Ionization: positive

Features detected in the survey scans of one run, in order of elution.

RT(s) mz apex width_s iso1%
1043 621.603 5.4e1 6 -
1043 146.981 4.4e1 5 -
1043 682.652 3.8e1 7 -
1043 719.606 3.2e1 4 -
1043 558.495 2.8e1 7 -
1043 452.399 2.2e1 3 -
1043 457.326 1.2e1 4 -
1044 643.582 4.5e1 10 -
1044 553.545 3.9e1 5 -
1044 612.547 3.5e1 4 -
1044 569.569 3.2e1 6 -
1044 112.090 2.6e1 11 -
1044 124.090 1.6e1 6 -
1044 790.586 1.5e1 3 -
1044 136.020 1.2e1 3 -
1044 538.522 6.2e1 11 -
1044 628.583 5.3e1 5 -
1044 512.499 3.8e1 4 -
1045 644.592 6.6e1 7 -
1045 668.621 5.6e1 5 -
1045 659.614 4.3e1 7 -
1045 545.462 3.1e1 5 -
1045 226.953 1.9e1 6 -
1045 676.659 6.5e1 12 -
1045 655.575 4.4e1 7 -
1045 575.519 4.3e1 8 -
1045 546.496 3.6e1 6 -
1045 508.480 3.0e1 4 -
1045 557.478 2.8e1 3 -
1045 158.965 1.9e1 8 -
1045 454.419 1.8e1 4 -
1046 548.517 5.7e1 7 -
1046 629.560 4.2e1 4 -
1046 684.201 4.2e1 8 54
1046 627.556 3.7e1 7 -
1046 756.724 1.9e1 4 -
1046 588.534 5.8e1 6 -
1046 623.614 5.5e1 4 -
1046 649.625 5.4e1 5 -
1046 560.503 5.2e1 10 -
1046 563.528 5.0e1 7 -
1046 585.498 4.4e1 9 -
1046 600.527 4.0e1 5 -
1046 559.495 3.6e1 7 -
1046 217.102 3.4e1 8 -
1046 699.209 2.1e1 4 -
1046 585.618 1.3e1 4 -
1046 696.744 1.2e1 5 -
1047 540.541 6.2e1 12 -
1047 352.355 6.0e1 3 -
1047 615.551 4.5e1 10 -
1047 571.484 3.9e1 5 -
1047 510.493 3.8e1 6 -
1047 752.514 3.8e1 4 -
1047 539.529 3.7e1 10 -
1047 705.528 2.9e1 3 -
1047 555.549 2.9e1 5 -
1047 518.464 2.6e1 10 -
1047 845.639 1.5e1 6 -
1047 589.532 5.8e1 26 -
1047 601.526 4.9e1 15 -
1047 534.494 3.6e1 5 -
1047 146.984 3.6e1 8 -
1047 716.697 3.2e1 5 -
1047 493.437 2.3e1 9 -
1048 581.568 5.7e1 6 -
1048 574.520 5.0e1 10 -
1048 645.592 5.0e1 3 -
1048 551.533 4.9e1 4 -
1048 671.615 4.2e1 10 -
1048 665.669 4.1e1 4 -
1048 535.488 3.0e1 4 -
1048 722.499 2.5e1 5 -
1048 410.347 2.0e1 7 -
1048 752.712 1.4e1 4 -
1048 567.544 4.8e1 5 -
1048 520.479 4.0e1 4 -
1048 102.130 2.9e1 6 -
1049 536.512 6.2e1 16 -
1049 579.558 5.9e1 6 -
1049 688.663 4.2e1 3 -
1049 357.256 4.2e1 5 -
1049 413.278 3.5e1 4 -
1049 667.570 2.8e1 4 -
1049 313.239 2.8e1 3 -
1049 741.634 1.7e1 4 -
1049 664.655 6.6e1 16 -
1049 538.531 5.7e1 4 -
1049 813.489 4.7e1 3 -
1049 525.500 3.8e1 6 -
1049 653.656 3.3e1 3 -
1049 689.677 2.8e1 5 -
1049 480.449 2.7e1 14 -
1049 413.266 2.6e1 6 -
1050 619.584 6.4e1 6 -
1050 633.602 5.9e1 5 -
1050 588.544 5.0e1 3 -
1050 626.579 4.5e1 3 -
1050 573.506 3.8e1 10 -
1050 523.497 3.0e1 14 -
